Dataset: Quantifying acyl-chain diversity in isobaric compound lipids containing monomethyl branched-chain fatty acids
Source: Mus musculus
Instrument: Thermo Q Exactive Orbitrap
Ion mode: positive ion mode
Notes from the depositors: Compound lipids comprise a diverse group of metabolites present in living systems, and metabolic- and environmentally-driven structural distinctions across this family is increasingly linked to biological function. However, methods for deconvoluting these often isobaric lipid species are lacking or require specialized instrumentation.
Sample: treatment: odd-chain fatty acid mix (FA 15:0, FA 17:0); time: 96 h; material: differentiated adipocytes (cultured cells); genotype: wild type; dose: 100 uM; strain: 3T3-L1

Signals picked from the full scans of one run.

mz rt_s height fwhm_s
500.379 172 5.9e6 11
380.213 172 5.6e6 10
366.198 172 4.1e6 10
436.342 173 3.3e6 27
332.331 234 3.9e6 34
267.172 237 8.2e6 14
682.363 495 4.7e6 31
315.252 541 3.2e7 19
360.310 541 2.0e7 19
337.234 541 7.0e6 19
259.190 541 6.5e6 19
358.367 549 8.4e6 24
354.409 617 7.6e6 24
410.471 655 2.5e7 27
822.752 827 4.3e6 1
820.737 827 4.2e6 1
848.768 827 4.0e6 1
850.783 827 3.6e6 1
410.471 871 4.3e6 1
391.284 881 5.1e7 15
436.341 881 3.0e7 24
279.159 881 6.4e6 13
803.542 881 5.8e6 10
803.542 928 6.4e6 93
429.240 928 3.5e6 98
804.546 930 3.5e6 92
413.266 939 2.4e7 180
450.357 939 3.5e6 223
822.753 972 6.1e6 1
820.738 972 5.7e6 1
848.769 972 5.0e6 1
850.784 972 4.3e6 1
478.389 1004 4.2e6 246
464.373 1005 4.3e6 245
447.346 1071 4.2e6 44
492.404 1076 4.0e6 240
675.543 1084 3.4e6 6
704.522 1091 1.7e7 6
723.541 1094 3.8e6 5
701.559 1095 1.5e7 6
730.537 1097 1.6e8 6
752.519 1097 1.9e7 7
780.553 1100 1.0e7 6
756.553 1113 1.1e7 9
688.491 1114 2.2e7 6
710.472 1114 4.0e6 6
692.522 1116 2.0e7 6
689.559 1118 2.0e7 7
738.506 1118 7.9e6 7
711.540 1118 4.3e6 6
780.553 1119 2.2e7 7
806.568 1122 5.2e6 7
718.538 1123 2.1e8 7
740.519 1123 1.8e7 7
768.552 1127 1.9e7 6
782.564 1127 3.5e6 15
744.553 1128 1.3e8 5
719.568 1128 4.8e6 4
766.535 1128 1.2e7 6
715.575 1128 4.3e6 5
714.507 1128 3.1e6 7
794.569 1129 6.1e6 6
738.507 1135 5.0e6 7
676.491 1139 3.5e6 6
806.569 1141 1.5e7 6
756.553 1142 1.0e7 8
702.507 1144 1.3e7 7
832.584 1144 3.4e6 8
728.519 1145 7.8e6 6
706.537 1146 8.6e7 6
764.557 1146 7.2e6 7
725.556 1148 1.3e7 5
703.574 1149 1.8e8 6
794.568 1149 1.3e7 5
770.568 1149 6.5e6 8
1435.121 1150 5.2e6 5
732.553 1152 7.8e8 7
1464.099 1152 2.2e7 6
754.535 1152 1.2e7 10
758.568 1155 2.8e8 8
1490.115 1155 1.3e7 6
1514.114 1155 3.9e6 5
782.568 1156 7.3e7 7
764.521 1157 8.6e6 6
808.584 1157 2.7e7 7
780.550 1158 7.2e6 14
790.537 1158 4.2e6 7
729.590 1159 7.4e6 7
704.557 1162 4.0e6 7
413.266 1163 4.8e6 18
722.512 1163 1.5e7 6
752.522 1163 5.4e6 7
748.527 1165 6.7e6 8
700.572 1166 5.6e6 6
790.573 1167 6.0e6 6
784.584 1168 2.5e7 9
690.506 1169 3.2e7 7
770.569 1169 2.3e7 7
436.342 1170 1.1e7 19
820.584 1170 9.0e6 6
464.373 1170 3.9e6 20
716.522 1170 3.7e7 6
740.522 1170 2.3e7 6
796.584 1170 8.2e6 7
710.512 1170 7.2e6 5
705.590 1171 2.1e7 6
766.538 1173 1.4e7 8
720.553 1174 1.6e8 6
742.534 1174 7.3e6 6
736.527 1174 3.3e6 6
690.543 1176 3.9e6 6
753.612 1176 3.1e6 7
808.584 1176 2.0e7 7
627.534 1176 7.5e6 7
1466.116 1176 4.1e6 5
717.590 1178 2.6e7 6
577.518 1178 5.1e6 6
746.569 1179 5.4e8 7
1492.131 1179 1.5e7 6
768.550 1179 1.2e7 12
772.584 1180 1.1e8 7
1518.148 1180 5.2e6 7
716.558 1181 2.5e7 7
766.574 1182 2.3e7 7
796.584 1182 3.9e7 7
748.527 1183 2.1e7 7
792.589 1183 1.5e7 7
778.537 1183 7.0e6 7
692.558 1183 5.3e6 6
822.600 1185 5.6e6 6
774.543 1186 8.1e6 9
436.342 1187 1.0e7 19
413.266 1187 4.8e6 6
698.511 1188 3.9e6 8
615.534 1189 4.6e6 6
718.574 1190 2.1e7 7
766.538 1191 4.0e7 6
768.589 1191 1.3e7 6
794.605 1191 1.1e7 6
744.588 1191 7.1e6 6
772.584 1192 7.7e7 7
742.574 1192 1.1e7 6
794.566 1192 7.2e6 6
663.453 1193 1.7e8 6
708.511 1193 1.9e7 7
680.480 1193 1.1e7 6
806.566 1193 6.5e6 5
764.574 1193 1.2e8 7
750.557 1193 9.7e7 7
784.584 1193 8.8e7 7
810.600 1193 2.5e7 7
736.542 1193 1.6e7 5
754.573 1193 6.7e6 6
722.528 1193 4.9e6 7
726.504 1193 3.1e6 5
704.522 1194 7.3e7 7
834.600 1194 3.0e7 5
730.538 1194 2.6e7 7
563.503 1194 3.6e6 6
754.538 1196 4.2e7 6
724.527 1197 6.9e7 6
674.511 1197 2.2e7 6
700.527 1198 7.9e6 7
719.606 1198 3.7e6 5
780.553 1198 3.7e6 7
734.569 1199 1.2e8 7
752.550 1199 4.4e6 5
1494.147 1201 4.0e6 5
704.558 1202 1.2e7 6
786.600 1205 1.4e8 8
798.599 1205 7.5e6 9
1546.178 1205 7.2e6 7
582.509 1205 6.9e6 6
311.257 1205 3.2e6 5
760.585 1205 7.2e8 9
1520.162 1205 2.3e7 7
731.606 1205 2.2e7 6
782.566 1205 1.2e7 14
730.574 1205 9.5e6 7
1570.178 1207 3.8e6 5
810.600 1208 6.4e7 6
742.538 1208 5.5e6 9
792.553 1209 1.3e7 6
706.574 1209 6.7e6 7
836.616 1210 7.8e6 7
794.628 1210 6.2e6 6
712.527 1211 5.1e6 7
520.509 1212 1.0e7 5
732.588 1212 8.7e6 8
538.519 1212 5.2e6 5
748.585 1213 5.3e6 10
750.543 1217 5.0e6 6
808.582 1217 3.5e6 7
786.600 1218 6.0e7 10
744.554 1218 1.7e7 7
768.589 1218 1.1e7 6
798.600 1219 3.0e7 7
794.604 1219 5.5e6 8
718.538 1220 5.8e7 7
768.554 1221 6.6e7 7
688.527 1222 7.8e6 7
738.543 1223 1.3e7 6
794.569 1223 5.3e6 6
764.557 1224 3.6e6 5
748.585 1225 4.8e7 6
718.574 1226 1.2e7 7
800.615 1226 1.1e7 9
812.615 1227 1.5e7 8
774.600 1228 3.3e8 7
1548.195 1228 7.2e6 5
744.590 1229 1.9e7 7
796.582 1229 1.7e7 8
770.606 1229 5.2e6 9
744.554 1230 7.4e6 8
596.524 1230 3.1e6 6
756.553 1232 8.8e6 7
746.605 1233 1.7e7 7
726.543 1233 1.7e7 6
752.558 1233 1.0e7 8
720.590 1233 6.0e6 6
776.558 1233 3.4e6 6
537.535 1234 7.3e7 6
638.655 1234 3.8e7 6
624.640 1234 3.0e7 6
610.624 1234 7.7e6 6
582.593 1234 6.2e6 6
559.517 1235 3.7e6 6
624.520 1236 8.6e6 7
732.554 1241 2.9e7 7
812.616 1241 2.8e7 6
754.535 1241 3.3e6 6
436.342 1243 1.0e7 184
702.543 1244 1.6e7 8
728.559 1244 7.1e6 7
752.559 1246 1.3e7 6
814.628 1246 4.7e6 12
762.600 1248 2.2e7 7
788.616 1250 3.3e8 6
1576.225 1250 6.3e6 5
810.597 1250 2.2e7 8
584.524 1253 1.1e7 6
610.540 1253 1.1e7 6
589.480 1253 8.5e6 6
549.487 1253 5.3e6 6
311.258 1253 4.6e6 5
770.569 1254 1.7e7 5
759.637 1254 5.8e6 6
615.495 1254 5.0e6 5
811.668 1256 1.2e7 7
740.559 1256 4.8e6 6
638.535 1258 6.9e6 7
612.520 1258 6.2e6 7
746.570 1263 2.7e7 6
785.653 1263 7.3e6 6
768.552 1263 4.1e6 8
450.357 1264 3.4e6 216
716.559 1266 3.9e6 7
802.632 1271 4.7e6 9
799.669 1272 4.8e6 7
603.496 1274 6.2e6 6
652.551 1275 2.5e7 6
657.506 1275 5.6e6 6
680.582 1275 5.0e6 6
598.541 1275 4.9e6 7
754.574 1277 5.2e6 6
626.535 1281 2.1e7 7
654.563 1281 3.7e6 13
631.491 1281 3.6e6 7
666.687 1283 3.9e7 6
610.625 1283 5.4e6 6
565.567 1284 7.0e7 6
652.671 1284 2.6e7 7
638.656 1284 6.0e6 7
587.548 1284 5.5e6 7
799.669 1285 3.3e6 7
813.685 1291 2.2e7 6
835.666 1291 6.9e6 6
612.556 1295 8.6e6 7
617.511 1295 8.1e6 7
464.373 1295 5.2e6 275
638.572 1295 4.5e6 6
591.496 1295 4.1e6 6
313.273 1295 3.3e6 6
643.527 1295 3.2e6 7
339.289 1295 3.2e6 6
666.567 1296 1.0e7 10
662.572 1296 6.3e6 6
667.527 1296 3.6e6 5
787.669 1298 9.5e6 6
832.664 1300 3.3e6 6
640.551 1302 1.8e7 11
596.598 1302 4.7e6 6
645.506 1302 3.1e6 11
614.535 1303 4.3e6 7
813.685 1306 6.8e6 6
806.648 1307 3.7e6 6
680.582 1317 2.2e7 6
685.537 1317 3.8e6 7
654.567 1318 6.5e7 6
659.522 1318 1.1e7 7
682.596 1318 1.1e7 6
801.684 1318 5.0e6 7
710.629 1318 3.4e6 7
696.613 1318 3.1e6 7
628.551 1324 8.5e6 12
593.598 1326 3.0e7 6
694.718 1326 1.7e7 6
680.702 1326 1.1e7 6
565.567 1326 7.5e6 3
647.459 1326 6.1e6 6
666.687 1326 5.2e6 3
813.685 1326 4.1e6 3
764.574 1326 3.4e6 3
850.785 1326 3.3e6 5
663.454 1326 3.2e6 3
413.266 1330 9.9e6 155
694.598 1336 5.3e6 18
668.582 1337 2.1e7 9
815.700 1337 9.1e6 6
673.537 1337 3.7e6 9
696.613 1337 3.4e6 8
642.567 1338 7.7e6 10
648.629 1340 3.5e6 5
630.618 1340 3.4e6 7
708.613 1341 9.3e6 13
834.679 1344 3.9e6 6
734.629 1348 4.3e6 7
630.618 1354 3.3e6 6
682.598 1356 2.9e7 6
687.553 1356 4.5e6 8
710.629 1356 3.8e6 8
656.582 1358 1.9e7 6
722.629 1358 1.0e7 13
696.613 1365 9.6e6 16
748.645 1365 3.7e6 10
736.645 1375 2.6e7 8
741.600 1375 5.6e6 8
764.673 1375 3.7e6 15
738.655 1377 4.5e6 16
710.629 1379 2.3e7 13
715.584 1379 4.0e6 12
762.660 1382 1.4e7 13
632.634 1386 5.1e6 6
650.644 1386 4.8e6 6
684.613 1387 6.3e6 7
699.595 1390 6.6e6 7
750.660 1393 3.0e7 9
755.615 1393 5.1e6 10
776.676 1394 1.6e7 11
781.631 1394 3.1e6 12
724.645 1395 3.1e7 10
729.600 1396 4.6e6 10
698.629 1399 4.9e6 12
795.627 1407 1.2e7 4
812.655 1407 1.1e7 6
764.676 1410 9.5e7 10
769.631 1410 1.0e7 11
820.737 1410 4.1e6 10
834.753 1410 3.9e6 10
860.770 1410 3.8e6 8
790.691 1411 1.2e8 8
795.647 1411 1.3e7 9
818.721 1411 7.2e6 14
846.754 1411 3.8e6 9
738.660 1413 5.9e7 10
712.645 1415 1.0e7 11
743.615 1415 6.3e6 10
816.707 1420 1.5e7 9
413.266 1423 6.1e6 13
892.738 1425 7.2e6 7
866.723 1427 4.9e6 9
804.707 1429 1.2e8 9
832.737 1429 6.6e6 16
848.769 1429 5.4e6 10
874.785 1429 3.8e6 8
860.769 1429 3.7e6 10
809.662 1430 1.3e7 10
783.646 1430 1.4e7 10
778.691 1431 1.6e8 10
752.676 1431 9.0e7 8
757.631 1431 6.4e6 10
834.753 1431 5.6e6 10
862.784 1431 4.0e6 10
822.753 1431 4.0e6 10
808.737 1431 3.7e6 10
849.773 1431 3.2e6 10
726.660 1435 1.5e7 10
830.723 1438 1.5e7 10
868.738 1439 1.1e7 8
842.722 1440 6.9e6 19
894.754 1440 4.1e6 9
823.677 1445 3.8e7 9
846.751 1445 2.0e7 15
874.785 1445 1.2e7 9
880.738 1445 9.9e6 7
839.651 1445 4.2e6 10
818.723 1446 6.5e8 8
888.800 1446 2.2e7 8
547.471 1446 2.1e7 8
902.816 1446 1.2e7 9
